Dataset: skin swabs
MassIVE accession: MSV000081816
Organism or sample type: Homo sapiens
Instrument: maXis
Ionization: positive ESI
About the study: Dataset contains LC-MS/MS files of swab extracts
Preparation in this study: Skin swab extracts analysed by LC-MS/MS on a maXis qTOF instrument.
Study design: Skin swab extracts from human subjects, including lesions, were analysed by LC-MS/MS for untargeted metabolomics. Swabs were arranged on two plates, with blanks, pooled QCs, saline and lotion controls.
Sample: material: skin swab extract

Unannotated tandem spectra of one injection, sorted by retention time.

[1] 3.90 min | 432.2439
89.059 65
98.984 31
129.050 30
133.086 75
144.108 28
152.057 35
177.114 37
199.147 36
228.136 28
285.064 31
389.012 32
414.230 39
429.283 34
432.242 100

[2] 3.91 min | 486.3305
87.043 58
101.058 41
102.066 36
117.060 55
133.084 32
170.974 34
193.052 100
194.051 33
215.124 47
237.076 32
469.300 54
470.296 43
484.334 46
486.331 66

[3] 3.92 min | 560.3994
104.077 25
131.073 41
161.112 54
184.109 20
191.131 20
232.159 25
430.057 22
517.542 28
543.367 44
544.370 41
545.364 21
556.514 26
558.378 22
560.401 100

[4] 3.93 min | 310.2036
121.069 19
151.083 19
185.100 22
197.222 20
207.132 20
228.962 17
247.167 19
248.172 16
263.156 21
275.169 17
293.170 26
294.071 21
303.168 29
310.207 100

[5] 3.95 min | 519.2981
89.060 100
110.035 38
133.085 73
134.087 40
177.112 68
193.049 76
228.201 40
237.077 70
238.071 47
281.104 74
442.314 44
499.342 41
500.334 45
517.280 54

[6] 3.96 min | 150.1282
150.099 16
150.128 100

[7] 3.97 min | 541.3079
89.062 61
133.085 56
155.091 44
175.100 36
177.115 52
193.055 73
219.067 42
221.135 51
237.074 54
295.188 41
438.205 39
498.489 44
533.258 39
533.298 100

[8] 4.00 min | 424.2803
87.047 29
95.048 15
109.100 17
117.057 24
133.089 17
156.073 17
179.070 21
194.127 20
219.048 20
263.214 15
325.107 15
387.217 15
422.114 18
424.282 100

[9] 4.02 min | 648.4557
109.030 14
131.079 15
133.084 30
139.050 15
191.131 14
296.129 14
441.189 13
538.297 15
569.317 18
573.385 13
627.367 14
629.352 17
646.231 14
648.450 100

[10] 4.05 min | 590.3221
89.062 50
97.062 30
134.091 27
147.117 33
151.088 40
193.052 100
228.130 38
387.167 34
394.682 29
414.276 27
537.303 36
545.331 33
545.982 31
588.397 98

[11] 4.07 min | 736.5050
87.048 30
89.057 39
111.071 26
133.088 73
300.158 29
309.179 28
402.242 30
485.294 26
503.252 28
700.637 27
719.472 30
733.257 38
734.446 36
736.516 100

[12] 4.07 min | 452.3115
89.061 31
146.094 15
147.118 29
150.098 16
177.111 21
210.084 17
215.125 14
225.151 15
267.131 15
326.202 18
393.206 15
417.220 18
446.832 16
452.314 100
